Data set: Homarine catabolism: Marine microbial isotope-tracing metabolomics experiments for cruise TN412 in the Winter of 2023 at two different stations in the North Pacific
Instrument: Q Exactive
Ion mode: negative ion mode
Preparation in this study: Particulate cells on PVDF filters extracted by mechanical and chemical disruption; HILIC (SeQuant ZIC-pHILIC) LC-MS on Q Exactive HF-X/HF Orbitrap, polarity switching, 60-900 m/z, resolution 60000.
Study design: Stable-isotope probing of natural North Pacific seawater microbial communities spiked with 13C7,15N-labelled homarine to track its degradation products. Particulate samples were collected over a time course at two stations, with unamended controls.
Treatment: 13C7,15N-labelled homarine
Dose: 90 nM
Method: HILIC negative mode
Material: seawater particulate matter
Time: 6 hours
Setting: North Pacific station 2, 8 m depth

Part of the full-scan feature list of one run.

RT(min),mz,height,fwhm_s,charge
0.35,368.384,1.7e5,16,-
0.35,526.828,1.5e5,19,-
0.35,791.741,1.0e5,11,-
0.35,666.281,5.6e4,13,-
0.35,352.862,4.7e4,9,-
0.36,546.825,4.7e5,31,-
0.36,124.001,7.3e4,19,-
0.36,211.912,6.6e4,12,-
0.36,239.140,5.2e4,23,-
0.38,61.017,4.2e5,17,-
0.38,61.001,3.3e5,7,-
0.38,61.027,9.2e4,20,-
0.39,484.851,2.1e5,31,-
0.39,758.752,5.2e4,7,-
0.39,417.976,5.2e4,8,-
0.41,559.814,3.4e5,31,-
0.41,335.900,1.6e5,31,-
0.41,61.998,1.1e5,34,-
0.41,114.935,8.4e4,7,-
0.41,212.017,4.3e4,12,-
0.42,719.764,5.5e4,10,-
0.42,101.980,4.3e4,6,-
0.44,201.078,6.0e4,15,-
0.44,169.051,5.2e4,14,-
0.45,227.085,5.1e4,5,-
0.47,632.793,2.7e5,25,-
0.47,230.936,1.4e5,38,-
0.47,336.901,1.3e5,16,-
0.47,272.019,5.7e4,7,-
0.47,134.059,4.8e4,7,-
0.48,93.045,4.8e4,8,-
0.50,215.009,7.3e4,15,-
0.50,719.263,7.1e4,6,-
0.50,613.298,6.6e4,23,-
0.50,148.112,4.6e4,18,-
0.52,124.001,1.1e5,7,-
0.52,295.405,9.4e4,33,-
0.52,312.011,9.4e4,102,-
0.52,590.814,5.3e4,7,-
0.53,114.935,7.2e4,14,-
0.53,96.969,5.5e4,5,-
0.53,112.998,5.0e4,8,-
0.53,112.984,4.5e4,11,-
0.56,164.964,7.6e4,13,-
0.59,89.023,6.1e4,18,-
0.59,138.019,6.0e4,36,-
0.59,95.975,4.4e4,11,-
0.61,123.970,7.9e4,21,-
0.61,199.073,4.8e4,15,-
0.62,134.055,4.3e4,7,-
0.64,117.091,1.0e5,35,-
0.65,243.100,8.4e4,5,-
0.65,187.073,6.6e4,8,-
0.65,180.926,5.8e4,46,-
0.65,179.057,5.4e4,15,-
0.65,180.077,5.1e4,9,-
0.65,155.036,4.4e4,7,-
0.67,110.071,6.0e4,8,-
0.67,121.059,5.7e4,25,-
0.67,200.057,4.9e4,4,-
0.68,417.976,4.3e4,8,-
0.70,150.030,6.4e4,16,-
0.70,61.036,5.6e4,7,-
0.70,61.004,5.0e4,15,-
0.70,212.018,4.2e4,15,-
0.71,61.017,2.7e5,8,-
0.71,601.802,4.5e4,5,-
0.71,227.069,4.4e4,10,-
0.73,96.969,4.9e4,39,-
0.74,132.019,4.3e4,16,-
0.76,129.091,5.3e4,14,-
0.77,155.035,4.2e4,4,-
0.80,61.017,4.0e5,5,-
0.80,93.008,2.4e5,19,-
0.80,107.037,1.2e5,27,-
0.80,213.089,1.2e5,6,-
0.80,114.019,1.1e5,36,-
0.80,108.038,8.8e4,7,-
0.80,196.062,8.4e4,30,-
0.80,218.105,5.4e4,7,-
0.80,119.035,5.2e4,24,-
0.80,164.057,5.1e4,7,-
0.80,137.071,4.8e4,23,-
0.82,164.082,1.0e5,9,-
0.82,171.138,5.1e4,15,-
0.82,137.054,4.9e4,9,-
0.82,246.898,4.5e4,13,-
0.82,199.170,4.3e4,22,-
0.83,409.867,5.7e4,12,-
0.83,124.971,5.1e4,5,-
0.83,112.998,5.1e4,10,-
0.85,80.024,5.0e4,9,-
0.85,115.050,4.7e4,15,-
0.86,199.073,9.1e4,12,-
0.88,108.019,2.8e5,23,-
0.88,111.019,2.2e5,9,-
0.88,123.067,1.5e5,10,-
0.88,84.027,1.4e5,23,-
0.88,109.051,1.2e5,12,-
0.88,85.040,1.2e5,6,-
